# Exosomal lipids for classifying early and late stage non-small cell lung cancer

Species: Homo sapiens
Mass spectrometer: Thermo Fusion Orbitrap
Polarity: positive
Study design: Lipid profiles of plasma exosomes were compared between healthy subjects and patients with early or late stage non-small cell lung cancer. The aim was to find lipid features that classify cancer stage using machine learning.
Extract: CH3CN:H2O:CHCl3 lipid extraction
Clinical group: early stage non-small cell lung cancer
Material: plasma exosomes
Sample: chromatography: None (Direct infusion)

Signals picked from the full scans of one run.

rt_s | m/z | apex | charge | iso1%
477 | 364.189 | 7.6e4 | - | -
477 | 501.353 | 7.5e4 | - | -
477 | 598.431 | 7.4e4 | - | -
477 | 281.138 | 7.3e4 | - | -
477 | 442.336 | 6.9e4 | - | -
477 | 429.089 | 6.6e4 | - | -
477 | 376.815 | 6.3e4 | - | -
477 | 598.374 | 5.1e4 | - | -
482 | 428.255 | 8.3e4 | - | -
482 | 900.802 | 8.0e4 | - | -
488 | 778.590 | 3.1e5 | - | -
488 | 417.218 | 1.6e5 | - | -
488 | 769.540 | 9.7e4 | - | -
488 | 605.373 | 9.2e4 | - | -
488 | 619.354 | 8.9e4 | - | -
488 | 404.264 | 7.7e4 | - | -
488 | 898.786 | 7.6e4 | - | -
488 | 203.143 | 7.5e4 | - | -
488 | 851.546 | 7.1e4 | - | -
488 | 336.175 | 7.0e4 | - | -
488 | 360.362 | 6.5e4 | - | -
488 | 854.584 | 6.1e4 | - | -
493 | 204.089 | 5.8e4 | - | -
515 | 569.461 | 2.2e5 | - | -
515 | 601.397 | 1.9e5 | - | -
515 | 547.404 | 6.1e4 | - | -
515 | 692.406 | 5.8e4 | - | -
520 | 760.585 | 1.2e5 | - | -
520 | 476.395 | 7.6e4 | - | -
520 | 582.465 | 6.5e4 | - | -
520 | 606.546 | 6.2e4 | - | -
520 | 703.654 | 6.0e4 | - | -
520 | 603.341 | 5.8e4 | - | -
520 | 291.195 | 5.3e4 | - | -
520 | 1196.825 | 4.7e4 | - | -
525 | 420.885 | 6.1e4 | - | -
536 | 777.123 | 5.6e4 | - | -
541 | 316.212 | 8.2e6 | - | -
541 | 768.537 | 1.5e5 | - | -
541 | 328.357 | 5.3e4 | - | -
